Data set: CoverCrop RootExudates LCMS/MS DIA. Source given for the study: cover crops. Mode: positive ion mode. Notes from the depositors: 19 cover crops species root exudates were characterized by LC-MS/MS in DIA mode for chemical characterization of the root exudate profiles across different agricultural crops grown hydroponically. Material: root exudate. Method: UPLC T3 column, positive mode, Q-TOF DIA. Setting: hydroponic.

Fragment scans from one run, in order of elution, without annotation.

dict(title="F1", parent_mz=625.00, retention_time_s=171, peaks=[(99.008, 9), (108.045, 12), (120.081, 5), (121.028, 8), (137.084, 6), (149.024, 6), (160.991, 6), (193.966, 9), (204.981, 27), (213.008, 6), (215.052, 30), (231.019, 6), (261.131, 100), (262.134, 11), (273.095, 65), (274.098, 7), (279.094, 5), (289.060, 10), (295.078, 7), (371.008, 7), (389.106, 6), (407.190, 5)])

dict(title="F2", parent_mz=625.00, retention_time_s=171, peaks=[(99.008, 14), (108.045, 21), (120.080, 8), (121.028, 12), (149.024, 8), (160.991, 10), (193.967, 13), (201.047, 9), (204.981, 41), (213.007, 9), (215.053, 46), (231.018, 8), (261.131, 87), (262.136, 10), (273.095, 100), (274.098, 11), (279.094, 7), (289.060, 13), (295.077, 11), (371.008, 11), (389.105, 8), (407.189, 8)])

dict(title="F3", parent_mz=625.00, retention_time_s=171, peaks=[(99.008, 12), (108.045, 26), (120.081, 9), (121.028, 13), (149.023, 9), (160.991, 12), (193.966, 15), (201.047, 8), (204.981, 47), (213.007, 9), (215.052, 43), (231.019, 8), (261.131, 49), (273.094, 100), (274.098, 11), (279.094, 8), (289.060, 14), (295.077, 11), (352.997, 8), (371.008, 13), (389.106, 11), (407.189, 9)])

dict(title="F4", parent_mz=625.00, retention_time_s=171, peaks=[(99.008, 11), (108.045, 41), (120.081, 13), (121.028, 16), (149.023, 12), (160.991, 16), (193.966, 21), (201.047, 10), (204.981, 66), (210.076, 10), (215.053, 41), (261.131, 25), (273.094, 100), (274.098, 11), (279.094, 11), (289.061, 12), (293.030, 9), (295.076, 10), (352.997, 10), (371.008, 18), (389.106, 13), (407.189, 11)])

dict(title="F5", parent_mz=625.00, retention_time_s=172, peaks=[(96.045, 11), (108.045, 63), (120.081, 18), (121.028, 18), (149.023, 13), (160.991, 19), (193.966, 22), (204.981, 81), (209.002, 11), (210.076, 14), (215.053, 35), (261.131, 13), (273.095, 100), (274.099, 11), (279.094, 11), (289.061, 11), (293.030, 11), (303.142, 12), (352.997, 12), (371.008, 22), (389.106, 17), (407.190, 13)])

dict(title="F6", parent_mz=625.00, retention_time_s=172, peaks=[(96.045, 16), (108.045, 76), (120.080, 24), (121.028, 21), (138.055, 13), (149.024, 14), (160.991, 22), (193.966, 27), (204.981, 95), (209.003, 12), (210.077, 14), (215.053, 28), (273.095, 100), (274.098, 12), (279.094, 13), (279.170, 12), (293.030, 13), (303.141, 15), (352.997, 16), (371.008, 29), (389.105, 20), (407.188, 14)])

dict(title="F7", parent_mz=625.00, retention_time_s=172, peaks=[(96.045, 15), (108.045, 69), (120.081, 28), (121.028, 19), (138.055, 15), (149.023, 13), (160.991, 23), (193.966, 28), (204.981, 100), (209.003, 12), (215.053, 20), (220.133, 11), (237.956, 13), (273.094, 92), (279.171, 13), (281.148, 12), (293.030, 13), (303.141, 11), (352.997, 16), (371.008, 29), (389.105, 19), (407.189, 13)])

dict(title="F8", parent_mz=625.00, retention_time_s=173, peaks=[(96.044, 15), (108.044, 45), (120.080, 24), (121.028, 18), (138.055, 16), (149.023, 12), (160.112, 12), (160.991, 23), (193.966, 28), (204.981, 100), (209.003, 12), (215.053, 15), (220.133, 13), (237.956, 13), (273.095, 86), (279.171, 12), (281.147, 12), (293.029, 14), (352.997, 17), (371.008, 30), (389.106, 18), (407.188, 14)])

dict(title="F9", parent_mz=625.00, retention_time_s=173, peaks=[(96.045, 14), (108.045, 25), (120.081, 19), (121.029, 19), (138.055, 14), (160.112, 10), (160.991, 22), (193.966, 29), (204.981, 100), (209.003, 12), (215.053, 15), (220.134, 11), (237.956, 13), (273.095, 72), (279.171, 11), (281.148, 15), (293.030, 13), (352.997, 17), (357.020, 10), (371.008, 29), (389.105, 16), (407.189, 11)])

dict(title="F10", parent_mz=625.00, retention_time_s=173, peaks=[(96.045, 11), (108.044, 13), (120.080, 12), (121.028, 18), (138.055, 12), (149.024, 9), (160.991, 21), (193.966, 27), (204.981, 100), (209.003, 13), (215.053, 12), (237.956, 12), (273.095, 61), (279.094, 8), (279.171, 11), (281.148, 18), (293.030, 15), (352.998, 18), (357.019, 11), (371.008, 31), (389.106, 14), (407.189, 11)])

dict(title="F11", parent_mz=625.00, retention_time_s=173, peaks=[(96.045, 10), (120.080, 8), (121.029, 18), (138.055, 9), (145.014, 8), (160.991, 21), (193.966, 27), (204.981, 100), (205.984, 8), (209.003, 13), (215.053, 10), (237.957, 14), (273.095, 54), (279.171, 8), (281.148, 16), (293.030, 14), (337.020, 8), (352.997, 20), (357.019, 11), (371.008, 33), (389.106, 14), (407.189, 8)])

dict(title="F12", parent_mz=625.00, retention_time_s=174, peaks=[(96.045, 10), (121.029, 21), (138.056, 7), (149.024, 7), (160.991, 21), (193.966, 27), (204.981, 100), (205.984, 9), (209.002, 13), (215.054, 11), (237.956, 14), (273.095, 52), (279.171, 9), (281.148, 11), (293.030, 15), (337.020, 8), (352.997, 18), (357.019, 10), (371.008, 33), (385.973, 7), (389.106, 12), (407.189, 8)])

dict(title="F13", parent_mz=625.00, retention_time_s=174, peaks=[(96.045, 8), (121.028, 19), (145.014, 6), (149.024, 6), (160.991, 20), (193.966, 26), (204.981, 100), (205.985, 8), (209.003, 13), (215.052, 11), (237.956, 13), (273.095, 55), (274.099, 6), (279.171, 10), (281.148, 8), (293.030, 14), (337.020, 8), (352.997, 19), (357.019, 11), (371.008, 32), (389.106, 12), (407.188, 7)])

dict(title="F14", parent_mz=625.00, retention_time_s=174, peaks=[(96.045, 11), (121.029, 20), (145.014, 6), (158.097, 6), (160.991, 20), (193.966, 26), (204.981, 100), (205.985, 8), (209.003, 13), (215.053, 12), (237.956, 13), (273.095, 69), (274.098, 8), (279.171, 12), (293.030, 14), (337.020, 8), (352.997, 20), (357.020, 11), (371.007, 32), (385.972, 7), (389.106, 12), (407.189, 8)])

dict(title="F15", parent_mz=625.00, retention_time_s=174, peaks=[(96.045, 12), (121.028, 20), (149.024, 8), (160.991, 21), (193.966, 28), (204.981, 100), (205.985, 8), (209.002, 13), (215.053, 14), (237.956, 13), (273.095, 88), (274.098, 10), (279.170, 16), (289.060, 8), (293.030, 13), (295.077, 8), (337.020, 8), (352.997, 19), (357.020, 10), (371.008, 32), (389.106, 12), (407.189, 9)])

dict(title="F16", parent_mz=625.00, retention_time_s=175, peaks=[(96.045, 15), (121.028, 19), (149.024, 8), (158.096, 8), (160.991, 18), (193.967, 23), (204.981, 85), (209.003, 11), (213.008, 7), (215.053, 14), (237.956, 11), (273.095, 100), (274.098, 11), (279.171, 19), (289.060, 10), (293.030, 12), (295.077, 8), (352.997, 16), (357.019, 9), (371.008, 26), (389.106, 11), (407.190, 9)])

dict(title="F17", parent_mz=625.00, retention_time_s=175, peaks=[(96.045, 20), (99.008, 9), (121.028, 14), (149.024, 9), (158.097, 9), (160.991, 15), (193.966, 18), (204.981, 64), (209.003, 8), (213.008, 8), (215.052, 14), (273.094, 100), (274.099, 11), (279.094, 8), (279.170, 19), (289.060, 11), (293.030, 9), (295.077, 10), (352.997, 11), (371.007, 19), (389.105, 12), (407.189, 9)])

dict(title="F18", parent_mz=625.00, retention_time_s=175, peaks=[(96.045, 27), (99.008, 10), (121.028, 12), (138.056, 6), (146.064, 9), (146.097, 7), (149.023, 8), (158.096, 10), (160.991, 10), (193.966, 10), (204.981, 41), (213.008, 7), (215.053, 15), (273.094, 100), (274.097, 11), (279.094, 8), (279.170, 20), (289.060, 11), (295.077, 10), (371.008, 10), (389.106, 13), (407.189, 8)])

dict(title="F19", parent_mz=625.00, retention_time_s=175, peaks=[(84.960, 7), (96.045, 33), (99.008, 11), (121.028, 8), (138.055, 8), (146.063, 8), (146.096, 7), (149.023, 8), (152.071, 7), (158.096, 10), (178.123, 7), (201.046, 7), (204.981, 24), (215.053, 18), (273.095, 100), (274.098, 11), (279.095, 7), (279.171, 22), (289.060, 11), (295.077, 10), (389.106, 14), (407.188, 8)])

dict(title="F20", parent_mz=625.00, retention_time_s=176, peaks=[(84.960, 10), (96.045, 39), (99.008, 11), (120.080, 8), (138.055, 9), (146.062, 7), (146.096, 9), (149.024, 9), (152.070, 9), (158.097, 15), (178.123, 9), (201.047, 9), (204.981, 13), (215.053, 20), (273.095, 100), (274.099, 11), (279.094, 10), (279.171, 24), (289.061, 9), (295.077, 9), (389.105, 16), (407.191, 11)])

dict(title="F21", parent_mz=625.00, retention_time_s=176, peaks=[(84.960, 11), (91.054, 9), (96.045, 42), (99.008, 12), (112.113, 9), (120.081, 10), (138.055, 12), (146.097, 10), (149.024, 10), (152.070, 14), (158.096, 21), (201.047, 11), (215.053, 27), (273.095, 100), (274.099, 12), (279.094, 12), (279.171, 27), (289.060, 9), (295.078, 10), (389.106, 20), (393.248, 9), (407.188, 11)])

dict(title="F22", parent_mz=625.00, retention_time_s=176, peaks=[(84.960, 16), (91.055, 11), (96.045, 35), (99.008, 11), (112.113, 10), (115.054, 11), (120.081, 10), (138.055, 14), (146.097, 13), (149.024, 12), (152.071, 18), (158.097, 26), (201.047, 13), (215.053, 34), (273.095, 100), (274.099, 12), (279.094, 14), (279.171, 32), (295.078, 12), (389.107, 24), (393.247, 9), (407.190, 12)])

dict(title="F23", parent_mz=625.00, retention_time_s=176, peaks=[(84.960, 17), (91.055, 12), (96.045, 26), (112.112, 10), (115.054, 10), (120.081, 13), (133.065, 10), (138.055, 16), (146.097, 13), (149.023, 10), (152.070, 18), (158.096, 25), (201.048, 14), (215.053, 37), (273.095, 100), (274.100, 12), (279.093, 15), (279.171, 34), (295.078, 11), (389.106, 25), (393.248, 10), (407.189, 12)])

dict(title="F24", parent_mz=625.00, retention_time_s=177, peaks=[(84.960, 19), (91.055, 14), (96.045, 19), (112.112, 11), (115.054, 11), (120.080, 15), (133.066, 18), (134.096, 12), (138.055, 19), (146.096, 13), (152.070, 21), (158.096, 23), (201.048, 15), (215.053, 37), (273.095, 100), (274.099, 12), (279.094, 17), (279.170, 40), (345.154, 11), (389.106, 26), (393.247, 11), (407.189, 15)])

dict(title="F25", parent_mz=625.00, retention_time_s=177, peaks=[(84.960, 23), (91.055, 17), (96.045, 13), (112.113, 13), (115.054, 12), (120.081, 15), (133.066, 20), (134.097, 15), (138.055, 20), (146.097, 16), (152.069, 17), (158.097, 19), (201.047, 18), (215.053, 35), (262.109, 13), (273.095, 100), (274.101, 12), (279.094, 20), (279.170, 44), (281.148, 14), (389.106, 29), (407.189, 14)])

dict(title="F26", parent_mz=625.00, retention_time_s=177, peaks=[(84.960, 26), (91.055, 18), (112.112, 14), (120.081, 19), (133.066, 21), (134.097, 21), (138.055, 24), (146.096, 17), (147.008, 13), (152.069, 19), (158.097, 16), (201.048, 18), (215.053, 37), (273.095, 100), (279.095, 21), (279.171, 51), (280.167, 14), (281.148, 14), (345.153, 13), (389.106, 31), (393.249, 15), (407.189, 15)])

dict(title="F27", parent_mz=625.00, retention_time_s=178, peaks=[(84.960, 26), (91.054, 17), (112.113, 14), (120.081, 20), (133.065, 14), (134.096, 21), (138.055, 26), (146.097, 20), (147.009, 15), (152.070, 17), (201.047, 17), (215.053, 41), (273.095, 100), (279.094, 18), (279.171, 52), (280.161, 13), (281.149, 16), (345.153, 13), (389.105, 31), (393.247, 12), (407.190, 13), (451.214, 11)])

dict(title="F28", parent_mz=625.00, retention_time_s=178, peaks=[(84.960, 28), (91.055, 17), (103.054, 13), (112.113, 16), (120.081, 25), (134.096, 20), (138.056, 26), (146.097, 19), (147.009, 19), (152.069, 19), (167.086, 13), (201.047, 19), (215.053, 42), (273.095, 100), (279.094, 18), (279.171, 54), (281.150, 18), (345.154, 14), (389.106, 31), (393.247, 13), (407.189, 16), (451.215, 14)])

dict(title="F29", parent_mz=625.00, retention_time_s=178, peaks=[(84.960, 27), (91.055, 20), (112.112, 18), (120.081, 30), (134.097, 19), (138.055, 36), (146.062, 18), (146.097, 23), (147.008, 20), (152.068, 22), (167.085, 21), (201.047, 23), (215.052, 43), (273.094, 100), (279.094, 22), (279.170, 65), (280.166, 18), (281.148, 23), (345.154, 15), (389.105, 36), (407.189, 17), (451.214, 16)])

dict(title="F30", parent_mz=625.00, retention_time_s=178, peaks=[(84.960, 33), (91.054, 24), (112.112, 23), (120.081, 45), (134.097, 23), (138.055, 53), (146.061, 21), (146.097, 32), (147.008, 31), (152.066, 34), (165.070, 24), (167.085, 47), (201.048, 31), (215.053, 48), (273.095, 100), (279.094, 30), (279.171, 89), (280.167, 22), (281.148, 37), (345.152, 25), (389.105, 56), (407.189, 24)])

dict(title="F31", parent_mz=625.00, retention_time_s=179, peaks=[(84.960, 35), (91.054, 28), (112.112, 24), (120.081, 47), (129.069, 24), (138.055, 65), (146.097, 39), (147.008, 34), (152.066, 39), (165.070, 34), (166.050, 24), (167.085, 57), (201.047, 31), (215.053, 37), (273.094, 77), (279.094, 32), (279.170, 100), (281.148, 57), (345.152, 36), (389.106, 66), (407.189, 27), (451.215, 24)])

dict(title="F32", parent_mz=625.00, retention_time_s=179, peaks=[(84.960, 30), (91.054, 22), (108.045, 24), (112.113, 23), (114.092, 28), (120.080, 35), (129.069, 23), (138.055, 76), (146.096, 34), (147.008, 40), (152.065, 34), (165.069, 24), (166.050, 27), (167.085, 57), (201.048, 32), (215.053, 27), (273.095, 54), (279.094, 33), (279.170, 100), (281.148, 69), (345.153, 42), (389.106, 73)])

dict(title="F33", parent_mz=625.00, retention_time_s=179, peaks=[(84.960, 33), (91.055, 25), (108.045, 23), (112.112, 24), (114.092, 28), (120.081, 34), (138.055, 79), (146.062, 21), (146.096, 36), (147.008, 36), (152.066, 27), (166.051, 21), (167.086, 41), (201.047, 32), (215.053, 23), (273.095, 47), (279.094, 34), (279.171, 100), (281.148, 71), (345.152, 50), (389.105, 84), (451.215, 23)])

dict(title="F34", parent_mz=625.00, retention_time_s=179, peaks=[(84.960, 29), (91.054, 24), (108.045, 24), (112.113, 24), (114.092, 22), (120.081, 31), (138.055, 66), (146.062, 23), (146.096, 36), (147.008, 38), (152.066, 22), (167.085, 24), (201.047, 26), (215.053, 26), (273.095, 47), (279.094, 27), (279.171, 100), (281.148, 59), (319.138, 22), (345.153, 42), (389.106, 84), (451.215, 22)])

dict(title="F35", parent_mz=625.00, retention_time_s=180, peaks=[(84.960, 28), (91.055, 23), (108.046, 28), (112.112, 22), (120.081, 29), (134.097, 20), (138.055, 59), (146.062, 26), (146.096, 38), (147.008, 30), (152.069, 21), (201.048, 30), (215.053, 24), (273.095, 49), (279.094, 26), (279.171, 100), (281.148, 40), (319.136, 27), (345.152, 41), (389.105, 86), (393.247, 22), (451.215, 22)])

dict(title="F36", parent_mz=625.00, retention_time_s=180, peaks=[(84.960, 30), (91.054, 23), (108.045, 29), (112.112, 24), (120.081, 23), (134.097, 20), (138.055, 50), (146.062, 27), (146.097, 40), (147.008, 26), (201.048, 27), (215.053, 22), (273.095, 51), (279.094, 28), (279.171, 100), (280.170, 20), (281.147, 22), (304.139, 25), (319.137, 29), (345.152, 41), (389.106, 91), (451.214, 22)])

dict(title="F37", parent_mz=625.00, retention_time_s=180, peaks=[(84.960, 30), (91.055, 24), (108.044, 25), (112.112, 22), (120.081, 23), (138.055, 39), (146.062, 25), (146.096, 36), (147.008, 18), (201.047, 26), (215.052, 18), (273.095, 45), (279.094, 27), (279.171, 100), (280.173, 20), (304.139, 31), (305.156, 22), (319.137, 30), (345.152, 32), (389.105, 78), (393.246, 19), (451.214, 24)])

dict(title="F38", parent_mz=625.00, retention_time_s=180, peaks=[(84.960, 29), (91.055, 23), (108.045, 25), (112.112, 23), (120.081, 26), (138.055, 34), (146.063, 23), (146.096, 36), (152.069, 19), (201.048, 29), (215.053, 19), (273.095, 38), (279.093, 31), (279.171, 100), (280.170, 26), (304.139, 28), (305.156, 22), (319.137, 35), (345.153, 27), (389.106, 77), (393.247, 22), (451.214, 25)])

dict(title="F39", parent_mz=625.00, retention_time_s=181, peaks=[(84.960, 26), (91.054, 24), (108.045, 26), (112.112, 21), (120.081, 25), (134.097, 23), (138.055, 34), (146.063, 25), (146.096, 33), (167.084, 19), (201.048, 26), (273.095, 34), (279.094, 28), (279.171, 100), (280.170, 26), (304.137, 21), (305.156, 31), (319.137, 42), (345.152, 28), (389.106, 71), (393.246, 23), (451.216, 27)])

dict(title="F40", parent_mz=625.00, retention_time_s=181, peaks=[(84.960, 23), (91.054, 26), (108.045, 25), (112.113, 23), (120.080, 26), (134.097, 28), (138.056, 39), (146.063, 23), (146.097, 42), (152.067, 19), (167.085, 22), (201.047, 26), (215.053, 19), (273.094, 27), (279.094, 27), (279.171, 100), (305.157, 30), (319.136, 44), (345.154, 25), (389.106, 72), (393.248, 27), (451.215, 25)])

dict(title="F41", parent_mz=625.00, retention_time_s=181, peaks=[(84.960, 24), (91.054, 24), (108.045, 27), (112.113, 22), (120.081, 23), (134.097, 30), (138.055, 37), (146.063, 23), (146.096, 36), (157.051, 18), (167.085, 18), (201.047, 23), (215.053, 20), (273.095, 23), (279.095, 26), (279.171, 100), (280.168, 23), (305.157, 35), (319.138, 47), (389.106, 72), (393.247, 27), (451.214, 26)])

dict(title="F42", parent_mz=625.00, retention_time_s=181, peaks=[(84.960, 25), (91.055, 23), (108.045, 25), (112.112, 19), (120.081, 23), (134.097, 26), (138.055, 44), (146.063, 23), (146.096, 37), (157.050, 19), (201.047, 20), (215.053, 18), (273.096, 18), (279.095, 23), (279.171, 100), (280.169, 26), (305.157, 48), (319.137, 46), (389.105, 75), (393.247, 28), (451.214, 22), (455.152, 16)])

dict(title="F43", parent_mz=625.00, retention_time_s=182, peaks=[(84.960, 20), (91.055, 21), (108.045, 25), (112.113, 18), (120.081, 21), (134.097, 19), (138.055, 52), (146.063, 27), (146.096, 36), (157.050, 21), (201.048, 22), (215.053, 23), (273.094, 17), (279.094, 21), (279.171, 100), (280.172, 20), (305.157, 50), (319.136, 46), (389.106, 70), (393.247, 24), (451.215, 25), (455.153, 19)])

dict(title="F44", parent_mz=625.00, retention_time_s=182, peaks=[(84.960, 19), (91.054, 18), (100.112, 16), (108.045, 21), (112.113, 17), (120.081, 24), (130.051, 19), (138.055, 52), (146.063, 26), (146.096, 34), (157.050, 18), (201.047, 18), (215.053, 17), (279.093, 21), (279.171, 100), (280.172, 21), (305.157, 60), (319.137, 42), (389.106, 61), (393.247, 25), (451.214, 20), (455.152, 26)])

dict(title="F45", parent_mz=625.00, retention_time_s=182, peaks=[(84.045, 14), (84.960, 17), (91.055, 18), (100.112, 17), (106.066, 16), (108.045, 19), (120.081, 18), (130.052, 26), (138.055, 38), (146.063, 26), (146.097, 33), (157.050, 17), (215.053, 15), (279.095, 18), (279.171, 100), (280.173, 19), (305.158, 67), (319.137, 38), (389.105, 54), (393.248, 24), (451.215, 22), (455.153, 34)])

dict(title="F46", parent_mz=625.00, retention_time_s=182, peaks=[(84.045, 19), (84.960, 15), (91.054, 17), (100.113, 20), (106.066, 20), (108.045, 18), (120.081, 17), (130.051, 32), (138.056, 28), (146.063, 21), (146.097, 33), (157.050, 18), (212.128, 15), (279.095, 17), (279.171, 100), (280.173, 19), (305.157, 84), (319.137, 38), (389.106, 45), (393.247, 24), (451.215, 20), (455.153, 31)])

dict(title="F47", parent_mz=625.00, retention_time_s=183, peaks=[(77.039, 17), (84.045, 23), (91.055, 17), (100.113, 23), (106.065, 25), (108.045, 17), (120.081, 18), (130.051, 40), (138.056, 18), (146.063, 17), (146.096, 35), (157.050, 18), (212.129, 19), (279.093, 17), (279.171, 98), (280.174, 17), (305.158, 100), (319.137, 41), (389.106, 40), (393.247, 25), (451.215, 21), (455.153, 26)])

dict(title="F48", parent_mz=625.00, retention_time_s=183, peaks=[(77.039, 18), (84.045, 24), (84.960, 15), (91.054, 15), (100.112, 22), (106.065, 27), (108.045, 17), (120.081, 19), (130.050, 41), (146.063, 13), (146.096, 30), (157.049, 15), (212.129, 19), (279.095, 14), (279.171, 84), (280.172, 16), (305.157, 100), (319.137, 34), (389.105, 30), (393.247, 20), (451.215, 18), (455.152, 14)])

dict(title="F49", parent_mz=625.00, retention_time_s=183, peaks=[(77.039, 16), (79.055, 12), (84.045, 22), (91.055, 13), (100.112, 20), (106.066, 23), (108.045, 18), (120.081, 14), (130.050, 38), (146.096, 25), (157.050, 13), (212.128, 18), (233.165, 11), (279.094, 11), (279.171, 81), (280.173, 16), (305.157, 100), (306.162, 14), (319.137, 28), (389.105, 22), (393.247, 16), (451.214, 14)])

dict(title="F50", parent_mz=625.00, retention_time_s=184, peaks=[(77.039, 14), (79.055, 10), (84.045, 18), (91.054, 10), (100.112, 16), (106.066, 20), (108.045, 18), (120.081, 13), (130.050, 29), (146.096, 22), (157.050, 12), (212.128, 15), (233.166, 11), (279.094, 11), (279.171, 71), (280.173, 13), (305.158, 100), (306.162, 13), (319.137, 21), (389.106, 18), (393.247, 11), (451.214, 12)])

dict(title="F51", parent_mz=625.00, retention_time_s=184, peaks=[(77.039, 13), (79.055, 9), (84.045, 17), (91.055, 10), (100.112, 16), (106.066, 20), (108.045, 22), (120.081, 14), (130.051, 30), (146.096, 27), (157.050, 13), (212.128, 13), (233.166, 13), (279.094, 9), (279.171, 86), (280.173, 15), (305.157, 100), (306.162, 13), (319.137, 17), (389.106, 15), (393.247, 11), (451.215, 12)])

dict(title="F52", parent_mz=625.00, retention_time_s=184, peaks=[(77.039, 12), (84.045, 14), (91.054, 8), (100.112, 15), (106.065, 14), (108.045, 22), (120.081, 16), (129.070, 8), (130.051, 25), (146.096, 31), (157.050, 13), (192.102, 9), (212.129, 11), (233.165, 16), (279.171, 100), (280.174, 19), (305.157, 96), (306.161, 12), (319.137, 13), (389.106, 12), (393.247, 8), (451.215, 10)])

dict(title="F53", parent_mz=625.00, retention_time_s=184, peaks=[(77.039, 8), (84.045, 11), (91.055, 7), (100.113, 11), (106.065, 11), (108.044, 15), (120.081, 15), (129.070, 8), (130.051, 20), (146.096, 30), (157.050, 9), (192.102, 9), (212.128, 9), (233.165, 15), (279.170, 100), (280.173, 18), (305.157, 76), (306.161, 10), (319.136, 9), (389.106, 8), (393.248, 7), (451.215, 8)])

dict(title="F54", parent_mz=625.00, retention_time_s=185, peaks=[(77.039, 7), (84.045, 10), (91.054, 6), (100.112, 10), (106.066, 11), (108.045, 9), (120.081, 14), (129.070, 7), (130.051, 19), (146.096, 28), (157.050, 8), (192.102, 8), (212.128, 9), (233.165, 17), (279.171, 100), (280.173, 18), (305.157, 73), (306.161, 9), (319.138, 8), (389.105, 6), (393.247, 6), (451.215, 7)])

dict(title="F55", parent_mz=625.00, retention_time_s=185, peaks=[(77.039, 8), (84.045, 14), (91.054, 6), (100.112, 12), (106.065, 11), (118.066, 6), (120.081, 16), (129.070, 8), (130.051, 24), (146.061, 6), (146.097, 29), (157.050, 6), (192.102, 8), (212.128, 10), (233.165, 15), (279.170, 100), (280.174, 17), (305.157, 78), (306.161, 10), (319.136, 8), (393.247, 6), (451.214, 7)])

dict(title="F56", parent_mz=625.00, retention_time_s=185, peaks=[(77.039, 10), (79.054, 8), (84.045, 20), (91.054, 7), (100.112, 16), (106.065, 17), (107.073, 7), (120.080, 17), (129.069, 7), (130.050, 37), (146.096, 28), (192.102, 8), (212.128, 16), (229.154, 8), (233.165, 14), (279.171, 92), (280.174, 16), (305.157, 100), (306.161, 12), (319.137, 10), (393.247, 8), (451.214, 9)])

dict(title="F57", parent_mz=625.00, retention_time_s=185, peaks=[(77.039, 13), (79.055, 10), (84.045, 23), (91.055, 7), (100.113, 18), (106.066, 20), (107.073, 7), (120.081, 14), (124.077, 8), (130.051, 38), (146.096, 18), (212.129, 18), (220.133, 6), (229.155, 9), (233.166, 9), (279.171, 57), (280.174, 10), (305.158, 100), (306.162, 13), (319.137, 11), (393.248, 8), (451.216, 8)])

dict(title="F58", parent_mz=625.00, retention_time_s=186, peaks=[(77.039, 14), (79.055, 10), (84.045, 20), (91.055, 6), (100.112, 15), (106.066, 22), (107.074, 8), (120.080, 12), (124.076, 8), (130.050, 33), (146.096, 11), (157.050, 6), (212.129, 17), (220.134, 8), (229.154, 9), (279.171, 31), (280.174, 6), (305.158, 100), (306.161, 13), (319.137, 12), (393.247, 8), (451.216, 8)])

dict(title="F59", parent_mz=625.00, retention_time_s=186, peaks=[(77.039, 14), (79.055, 10), (84.045, 15), (91.054, 7), (100.112, 12), (106.065, 21), (107.073, 7), (120.080, 11), (124.076, 8), (130.051, 26), (146.096, 7), (157.050, 6), (212.129, 12), (220.134, 8), (229.155, 6), (238.145, 6), (279.171, 14), (305.157, 100), (306.162, 13), (319.136, 12), (393.247, 9), (451.215, 8)])

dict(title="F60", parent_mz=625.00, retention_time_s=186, peaks=[(77.039, 11), (79.055, 8), (84.045, 8), (91.054, 6), (100.112, 8), (106.065, 15), (107.074, 8), (120.081, 12), (124.077, 6), (130.050, 15), (157.049, 5), (212.129, 8), (220.134, 10), (238.145, 6), (279.094, 5), (279.170, 6), (305.157, 100), (306.161, 14), (319.137, 11), (389.107, 5), (393.246, 9), (451.215, 8)])

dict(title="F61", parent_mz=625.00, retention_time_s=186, peaks=[(77.039, 8), (79.054, 5), (84.045, 5), (84.960, 4), (91.055, 6), (100.112, 5), (106.066, 11), (107.073, 8), (120.080, 11), (124.076, 4), (130.050, 9), (201.047, 4), (212.128, 4), (220.133, 9), (238.144, 7), (279.094, 4), (305.157, 100), (306.161, 13), (319.137, 11), (389.106, 6), (393.246, 9), (451.215, 7)])

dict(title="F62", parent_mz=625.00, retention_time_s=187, peaks=[(77.039, 5), (79.055, 4), (84.960, 4), (91.054, 6), (106.066, 7), (107.074, 8), (112.112, 4), (120.081, 11), (130.051, 5), (133.100, 3), (149.024, 3), (201.047, 4), (220.133, 9), (238.144, 7), (261.130, 3), (279.094, 4), (305.157, 100), (306.161, 13), (319.137, 12), (389.106, 6), (393.246, 9), (451.215, 7)])

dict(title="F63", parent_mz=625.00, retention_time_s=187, peaks=[(77.039, 4), (84.960, 4), (91.055, 6), (106.066, 4), (107.073, 8), (112.113, 4), (120.081, 11), (149.024, 3), (174.131, 3), (201.047, 3), (208.135, 4), (220.134, 8), (238.145, 7), (261.132, 4), (279.094, 4), (305.158, 100), (306.161, 14), (319.137, 14), (389.105, 4), (393.247, 10), (451.214, 7), (465.195, 3)])
